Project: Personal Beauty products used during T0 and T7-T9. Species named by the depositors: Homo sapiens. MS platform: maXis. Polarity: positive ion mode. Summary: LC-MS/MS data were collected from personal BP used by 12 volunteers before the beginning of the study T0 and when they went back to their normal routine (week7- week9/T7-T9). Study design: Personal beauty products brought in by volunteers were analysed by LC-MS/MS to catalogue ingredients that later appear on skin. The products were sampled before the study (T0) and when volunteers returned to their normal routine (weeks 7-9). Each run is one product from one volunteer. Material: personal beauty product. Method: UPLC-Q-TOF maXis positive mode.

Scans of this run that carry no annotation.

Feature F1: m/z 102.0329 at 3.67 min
large (>30%):
79.017, 88.024, 90.477, 90.522, 98.566, 99.531

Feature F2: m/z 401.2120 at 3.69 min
medium (5-30%):
133.092, 143.159, 157.107, 158.086, 223.123, 227.033, 245.144, 266.098, 268.162, 271.149, 327.134, 384.286
large (>30%):
157.083, 267.120

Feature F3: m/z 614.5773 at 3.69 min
large (>30%):
133.087, 144.078, 154.072, 221.129, 247.087, 307.064, 316.917, 417.183, 435.063, 462.156, 540.588, 548.040, 612.839, 612.884

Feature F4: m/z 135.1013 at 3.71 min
medium (5-30%):
78.059, 98.038, 100.082, 117.951
large (>30%):
99.078, 108.098, 117.089, 118.100, 125.035, 135.100

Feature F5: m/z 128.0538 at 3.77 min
large (>30%):
104.032, 105.041, 114.042, 115.005, 115.029, 128.054

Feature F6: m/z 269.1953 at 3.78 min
medium (5-30%):
135.044, 136.103, 154.080, 157.082, 189.992, 204.073, 225.144, 229.210, 233.224, 235.220, 238.160, 267.121
large (>30%):
117.090, 135.100

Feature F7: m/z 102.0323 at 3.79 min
medium (5-30%):
100.028
large (>30%):
79.016, 87.968, 88.025, 88.102, 91.028, 97.026, 102.030

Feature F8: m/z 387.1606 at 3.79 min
medium (5-30%):
80.948, 179.141, 181.123, 191.062, 195.048, 235.135, 244.096, 252.181, 328.195, 331.159, 337.064, 367.093
large (>30%):
157.084, 387.164

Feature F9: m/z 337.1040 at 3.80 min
medium (5-30%):
233.996
large (>30%):
151.106, 151.145, 157.082, 205.072, 210.984, 222.088, 269.117, 291.184, 307.057, 307.120, 314.148, 315.143, 337.103

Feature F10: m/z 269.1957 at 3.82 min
medium (5-30%):
100.081, 117.091, 125.095, 135.127, 136.107, 154.072, 229.204, 233.118, 235.227, 248.035, 251.122, 251.834
large (>30%):
96.091, 135.100

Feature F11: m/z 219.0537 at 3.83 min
medium (5-30%):
75.046, 81.066, 105.032, 123.115, 125.049, 151.023, 164.122, 168.060, 177.082, 201.116, 201.184, 209.069, 219.055
large (>30%):
154.076

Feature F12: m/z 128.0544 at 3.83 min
large (>30%):
87.026, 96.032, 105.037, 114.044, 117.050, 126.030
